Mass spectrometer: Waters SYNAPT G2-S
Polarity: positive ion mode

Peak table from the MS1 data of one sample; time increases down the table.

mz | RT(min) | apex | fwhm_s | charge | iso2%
225.107 | 9.15 | 5.1e2 | 5 | - | -
97.955 | 9.15 | 1.9e2 | 11 | - | -
142.961 | 9.17 | 4.7e2 | 11 | - | -
174.144 | 9.17 | 4.3e2 | 8 | - | -
359.208 | 9.17 | 3.5e2 | 5 | - | -
137.090 | 9.17 | 3.2e2 | 9 | - | -
209.924 | 9.17 | 2.4e2 | 13 | - | -
170.991 | 9.18 | 4.3e2 | 8 | - | -
119.080 | 9.18 | 2.7e2 | 7 | - | -
95.078 | 9.18 | 2.6e2 | 13 | - | -
209.150 | 9.18 | 2.4e2 | 21 | - | -
109.962 | 9.18 | 2.3e2 | 16 | - | -
179.102 | 9.18 | 2.1e2 | 9 | - | -
127.973 | 9.18 | 1.7e2 | 15 | - | -
177.123 | 9.21 | 4.7e2 | 20 | - | -
146.973 | 9.21 | 4.7e2 | 8 | - | -
163.033 | 9.21 | 4.4e2 | 8 | - | -
230.140 | 9.21 | 2.9e2 | 9 | - | -
291.158 | 9.21 | 2.3e2 | 21 | - | -
223.129 | 9.21 | 1.7e2 | 7 | - | -
193.118 | 9.26 | 3.4e2 | 19 | - | -
114.084 | 9.26 | 2.2e2 | 10 | - | -
135.111 | 9.26 | 1.9e2 | 11 | - | -
442.345 | 9.28 | 2.0e2 | 7 | - | -
112.960 | 9.30 | 3.5e2 | 13 | - | -
357.175 | 9.30 | 3.1e2 | 10 | - | -
313.163 | 9.30 | 2.8e2 | 5 | - | -
255.155 | 9.30 | 2.7e2 | 8 | - | -
393.122 | 9.30 | 2.6e2 | 11 | - | -
279.157 | 9.30 | 2.1e2 | 23 | - | -
413.144 | 9.30 | 2.0e2 | 9 | - | -
258.886 | 9.30 | 1.7e2 | 11 | - | -
387.201 | 9.30 | 1.6e2 | 7 | - | -
156.036 | 9.32 | 3.5e2 | 27 | - | -
170.091 | 9.32 | 2.9e2 | 14 | - | -
192.944 | 9.32 | 2.7e2 | 10 | - | -
167.101 | 9.32 | 2.0e2 | 8 | - | -
151.106 | 9.32 | 2.0e2 | 14 | - | -
116.968 | 9.34 | 3.5e2 | 18 | - | -
139.106 | 9.34 | 2.8e2 | 7 | - | -
97.984 | 9.34 | 2.4e2 | 15 | - | -
219.050 | 9.34 | 2.3e2 | 18 | - | -
365.209 | 9.34 | 1.8e2 | 4 | - | -
159.076 | 9.34 | 1.7e2 | 8 | - | -
351.239 | 9.35 | 4.8e2 | 6 | - | -
225.907 | 9.35 | 2.3e2 | 17 | - | -
185.112 | 9.35 | 1.6e2 | 9 | - | -
284.960 | 9.36 | 5.3e2 | 4 | - | -
157.077 | 9.36 | 5.1e2 | 16 | - | -
257.171 | 9.36 | 4.8e2 | 5 | - | -
138.983 | 9.36 | 1.9e2 | 15 | - | -
293.111 | 9.36 | 1.9e2 | 11 | - | -
240.089 | 9.36 | 1.8e2 | 6 | - | -
172.129 | 9.37 | 2.1e2 | 26 | - | -
142.981 | 9.37 | 1.5e2 | 9 | - | -
235.128 | 9.40 | 3.9e2 | 24 | - | -
149.092 | 9.40 | 2.8e2 | 24 | - | -
77.031 | 9.40 | 2.6e2 | 26 | - | -
147.075 | 9.40 | 1.8e2 | 13 | - | -
164.074 | 9.42 | 5.0e2 | 12 | - | -
265.140 | 9.42 | 4.6e2 | 10 | - | -
312.327 | 9.42 | 3.1e2 | 75 | - | -
237.143 | 9.42 | 2.8e2 | 16 | - | -
186.999 | 9.42 | 2.0e2 | 19 | - | -
429.244 | 9.42 | 1.7e2 | 10 | - | -
216.134 | 9.47 | 3.8e2 | 19 | - | -
313.906 | 9.47 | 2.6e2 | 15 | - | -
237.107 | 9.47 | 1.9e2 | 10 | - | -
285.167 | 9.49 | 2.8e2 | 12 | - | -
158.955 | 9.49 | 2.0e2 | 16 | - | -
170.090 | 9.52 | 4.1e2 | 6 | - | -
199.146 | 9.52 | 3.1e2 | 18 | - | -
135.111 | 9.52 | 2.6e2 | 9 | - | -
114.957 | 9.52 | 2.3e2 | 15 | - | -
325.215 | 9.52 | 1.7e2 | 12 | - | -
413.272 | 9.55 | 3.9e2 | 17 | - | -
331.190 | 9.55 | 3.2e2 | 10 | - | -
109.962 | 9.55 | 2.6e2 | 24 | - | -
131.079 | 9.55 | 2.6e2 | 20 | - | -
181.928 | 9.55 | 1.9e2 | 13 | - | -
297.169 | 9.55 | 1.6e2 | 13 | - | -
105.063 | 9.57 | 3.1e2 | 35 | - | -
109.094 | 9.57 | 2.7e2 | 30 | - | -
214.140 | 9.57 | 2.1e2 | 16 | - | -
140.956 | 9.57 | 1.9e2 | 15 | - | -
173.092 | 9.57 | 1.6e2 | 9 | - | -
191.937 | 9.59 | 3.3e2 | 18 | - | -
207.171 | 9.59 | 2.8e2 | 6 | - | -
225.106 | 9.59 | 1.5e2 | 13 | - | -
207.040 | 9.61 | 3.9e2 | 8 | - | -
92.959 | 9.61 | 2.3e2 | 10 | - | -
207.133 | 9.66 | 4.0e2 | 14 | - | -
121.094 | 9.66 | 3.1e2 | 22 | - | -
78.992 | 9.66 | 2.9e2 | 14 | - | -
216.125 | 9.66 | 2.5e2 | 26 | - | -
137.960 | 9.66 | 2.5e2 | 11 | - | -
236.157 | 9.66 | 1.7e2 | 17 | - | -
309.209 | 9.68 | 5.4e2 | 10 | - | -
500.390 | 9.68 | 4.1e2 | 10 | - | -
266.150 | 9.68 | 4.0e2 | 7 | - | -
